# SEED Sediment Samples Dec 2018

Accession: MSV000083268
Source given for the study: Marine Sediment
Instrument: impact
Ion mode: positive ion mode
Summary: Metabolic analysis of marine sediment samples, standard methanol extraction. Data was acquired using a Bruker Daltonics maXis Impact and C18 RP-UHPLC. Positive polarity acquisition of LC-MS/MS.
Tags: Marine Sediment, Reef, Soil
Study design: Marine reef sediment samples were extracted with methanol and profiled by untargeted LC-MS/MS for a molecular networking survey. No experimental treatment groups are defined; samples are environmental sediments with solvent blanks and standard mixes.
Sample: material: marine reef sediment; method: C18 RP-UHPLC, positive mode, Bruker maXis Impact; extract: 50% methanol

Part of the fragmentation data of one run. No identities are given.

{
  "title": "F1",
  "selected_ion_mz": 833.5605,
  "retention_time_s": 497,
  "peak_list": [[833.5600, 999]]
}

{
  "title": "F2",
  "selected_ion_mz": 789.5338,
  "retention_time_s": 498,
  "peak_list": [[789.5339, 999]]
}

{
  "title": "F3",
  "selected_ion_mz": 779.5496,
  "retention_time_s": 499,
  "peak_list": [[133.0861, 8], [200.9569, 9], [301.2240, 5], [309.2791, 104], [310.9323, 5], [368.8871, 6], [394.8861, 5], [776.5255, 9], [777.4178, 6], [777.4958, 8], [779.5501, 999]]
}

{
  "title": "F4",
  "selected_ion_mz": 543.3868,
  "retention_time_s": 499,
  "peak_list": [[80.9472, 21], [158.9639, 32], [200.9533, 147], [216.9217, 28], [311.2951, 22], [336.9260, 22], [540.5267, 22], [543.3859, 999]]
}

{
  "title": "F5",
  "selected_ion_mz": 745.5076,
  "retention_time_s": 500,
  "peak_list": [[745.5077, 999]]
}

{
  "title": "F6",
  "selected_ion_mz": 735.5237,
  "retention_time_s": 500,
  "peak_list": [[200.9512, 9], [309.2785, 30], [735.5239, 999]]
}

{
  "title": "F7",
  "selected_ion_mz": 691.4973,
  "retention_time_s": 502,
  "peak_list": [[216.9223, 12], [226.9501, 9], [309.2800, 7], [691.4977, 999]]
}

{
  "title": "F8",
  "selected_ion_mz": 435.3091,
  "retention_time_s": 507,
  "peak_list": [[128.9520, 50], [435.3070, 999]]
}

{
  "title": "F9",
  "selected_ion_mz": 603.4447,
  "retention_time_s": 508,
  "peak_list": [[128.9544, 26], [200.9519, 139], [601.4418, 31], [603.4428, 999]]
}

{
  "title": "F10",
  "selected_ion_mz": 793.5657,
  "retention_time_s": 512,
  "peak_list": [[158.9657, 64], [200.9494, 169], [216.9276, 49], [226.9503, 115], [790.5453, 61], [791.5147, 45], [793.5635, 999]]
}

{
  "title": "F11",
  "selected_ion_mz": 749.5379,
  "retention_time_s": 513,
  "peak_list": [[158.9670, 28], [200.9568, 27], [216.9233, 43], [226.9505, 70], [280.8948, 18], [362.9301, 18], [410.8530, 20], [749.5389, 999]]
}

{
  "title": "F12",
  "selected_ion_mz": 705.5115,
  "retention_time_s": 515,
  "peak_list": [[158.9612, 47], [184.8884, 32], [200.9525, 101], [226.9511, 295], [242.9392, 48], [430.9184, 41], [644.0150, 30], [702.4924, 32], [705.5145, 999]]
}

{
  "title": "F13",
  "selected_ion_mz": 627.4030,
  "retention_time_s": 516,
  "peak_list": [[158.9650, 112], [216.9240, 72], [226.9505, 117], [624.0328, 189], [625.0383, 100], [625.4052, 44], [627.3994, 999]]
}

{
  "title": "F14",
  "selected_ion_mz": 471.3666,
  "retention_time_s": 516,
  "peak_list": [[64.9791, 45], [200.9510, 101], [471.3667, 999]]
}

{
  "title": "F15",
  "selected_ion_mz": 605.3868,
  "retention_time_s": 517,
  "peak_list": [[200.9524, 347], [216.9267, 73], [226.9499, 49], [336.9255, 68], [605.3871, 999]]
}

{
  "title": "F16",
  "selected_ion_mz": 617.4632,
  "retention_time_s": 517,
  "peak_list": [[158.9637, 12], [186.9630, 13], [200.9494, 11], [216.9205, 20], [269.9394, 11], [274.9317, 10], [289.9468, 19], [290.9265, 21], [329.9561, 13], [331.9536, 37], [333.9509, 18], [351.9609, 25], [391.9749, 16], [393.9765, 30], [413.9810, 43], [415.9795, 22], [455.9886, 44], [457.9903, 14], [475.9927, 46], [477.9901, 102], [540.0068, 227], [541.0026, 20], [558.0172, 75], [583.3738, 127], [583.8755, 85], [584.3793, 48], [615.3881, 15], [617.4604, 999]]
}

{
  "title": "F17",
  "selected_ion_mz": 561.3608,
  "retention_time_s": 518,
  "peak_list": [[90.9752, 10], [158.9620, 11], [226.9523, 11], [311.2933, 40], [312.3012, 9], [559.1262, 15], [559.5164, 17], [561.3608, 999]]
}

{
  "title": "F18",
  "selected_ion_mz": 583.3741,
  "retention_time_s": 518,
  "peak_list": [[128.9514, 74], [310.8336, 72], [583.3709, 999]]
}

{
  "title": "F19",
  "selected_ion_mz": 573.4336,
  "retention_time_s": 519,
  "peak_list": [[232.9160, 15], [539.3478, 106], [539.8499, 39], [540.3510, 19], [573.4341, 999]]
}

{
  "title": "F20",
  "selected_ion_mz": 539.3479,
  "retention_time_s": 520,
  "peak_list": [[90.9764, 13], [200.9534, 107], [208.8905, 8], [216.9195, 15], [218.9196, 11], [256.2593, 12], [282.2756, 10], [311.2952, 21], [312.2997, 18], [539.3484, 999]]
}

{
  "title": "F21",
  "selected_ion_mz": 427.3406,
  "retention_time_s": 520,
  "peak_list": [[90.9767, 119], [158.9643, 86], [184.8895, 44], [226.9511, 48], [427.3407, 999]]
}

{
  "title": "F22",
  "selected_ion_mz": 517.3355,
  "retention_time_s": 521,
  "peak_list": [[128.9525, 18], [184.8877, 17], [311.2990, 17], [312.2963, 15], [515.3870, 11], [517.3357, 999]]
}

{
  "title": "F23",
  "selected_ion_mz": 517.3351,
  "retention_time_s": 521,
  "peak_list": [[174.9529, 17], [311.2948, 33], [515.3612, 18], [517.3340, 999]]
}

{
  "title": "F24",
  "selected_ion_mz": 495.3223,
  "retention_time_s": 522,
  "peak_list": [[90.9773, 23], [158.9637, 43], [184.8881, 41], [226.9503, 28], [242.8538, 16], [311.2923, 40], [383.6632, 18], [495.3222, 999]]
}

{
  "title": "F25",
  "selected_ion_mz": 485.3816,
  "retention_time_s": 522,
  "peak_list": [[158.9636, 97], [184.8904, 73], [216.9268, 67], [226.9512, 54], [228.2297, 111], [256.2621, 90], [283.2656, 114], [311.2934, 240], [312.2959, 59], [485.3802, 999]]
}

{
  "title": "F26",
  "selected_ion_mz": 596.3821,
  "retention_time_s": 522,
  "peak_list": [[184.8890, 25], [200.9527, 215], [226.9510, 34], [596.3828, 999]]
}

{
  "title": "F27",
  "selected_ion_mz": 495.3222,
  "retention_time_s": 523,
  "peak_list": [[90.9777, 94], [158.9633, 368], [184.8880, 146], [226.9495, 236], [495.3230, 999]]
}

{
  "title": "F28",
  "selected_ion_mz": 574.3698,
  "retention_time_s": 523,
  "peak_list": [[573.8656, 22], [574.3682, 999]]
}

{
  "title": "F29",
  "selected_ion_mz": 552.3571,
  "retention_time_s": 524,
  "peak_list": [[90.9767, 16], [337.3081, 15], [550.6273, 115], [552.3558, 999]]
}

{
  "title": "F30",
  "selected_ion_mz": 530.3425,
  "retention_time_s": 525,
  "peak_list": [[190.9231, 14], [200.9533, 61], [337.3136, 10], [530.3428, 999]]
}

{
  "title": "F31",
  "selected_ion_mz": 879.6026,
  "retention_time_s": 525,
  "peak_list": [[158.9653, 8], [200.9545, 14], [226.9499, 18], [312.3053, 5], [336.9265, 15], [404.9139, 6], [604.7972, 5], [877.5787, 9], [879.6013, 999]]
}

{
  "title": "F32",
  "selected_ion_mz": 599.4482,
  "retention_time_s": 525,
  "peak_list": [[158.9642, 49], [190.9241, 57], [200.9526, 352], [312.3244, 41], [596.6039, 66], [597.3899, 128], [597.6146, 40], [597.7125, 60], [599.4506, 999]]
}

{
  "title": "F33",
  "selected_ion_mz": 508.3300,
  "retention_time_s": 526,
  "peak_list": [[59.4422, 26], [508.3297, 999]]
}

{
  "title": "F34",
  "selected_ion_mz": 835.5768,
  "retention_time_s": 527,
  "peak_list": [[158.9647, 21], [200.9506, 13], [216.9234, 9], [226.9521, 44], [232.9124, 6], [294.9354, 8], [362.9258, 12], [430.9129, 12], [798.0289, 6], [833.5565, 43], [835.5753, 999]]
}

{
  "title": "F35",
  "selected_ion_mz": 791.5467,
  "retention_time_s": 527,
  "peak_list": [[226.9504, 5], [789.5311, 34], [791.5496, 999]]
}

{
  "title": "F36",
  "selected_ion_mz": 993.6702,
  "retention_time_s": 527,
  "peak_list": [[158.9624, 22], [200.9539, 17], [226.9508, 69], [310.9297, 31], [338.2970, 15], [378.9178, 24], [446.9013, 28], [582.8821, 17], [666.7722, 14], [993.6713, 999]]
}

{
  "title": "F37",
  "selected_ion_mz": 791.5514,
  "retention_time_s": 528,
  "peak_list": [[200.9503, 20], [226.9537, 14], [326.9023, 9], [768.8053, 10], [769.4915, 12], [789.5329, 274], [791.5499, 999]]
}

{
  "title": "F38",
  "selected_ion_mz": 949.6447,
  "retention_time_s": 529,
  "peak_list": [[158.9623, 37], [200.9510, 52], [226.9510, 120], [336.9268, 58], [352.8927, 22], [540.8865, 47], [608.8732, 24], [747.5119, 24], [925.9195, 22], [949.6436, 999]]
}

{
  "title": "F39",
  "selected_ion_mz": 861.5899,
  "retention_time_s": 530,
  "peak_list": [[158.9646, 8], [226.9518, 7], [861.5915, 999]]
}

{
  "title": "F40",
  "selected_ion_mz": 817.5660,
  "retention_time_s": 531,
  "peak_list": [[158.9630, 5], [216.9303, 5], [226.9509, 7], [817.5646, 999]]
}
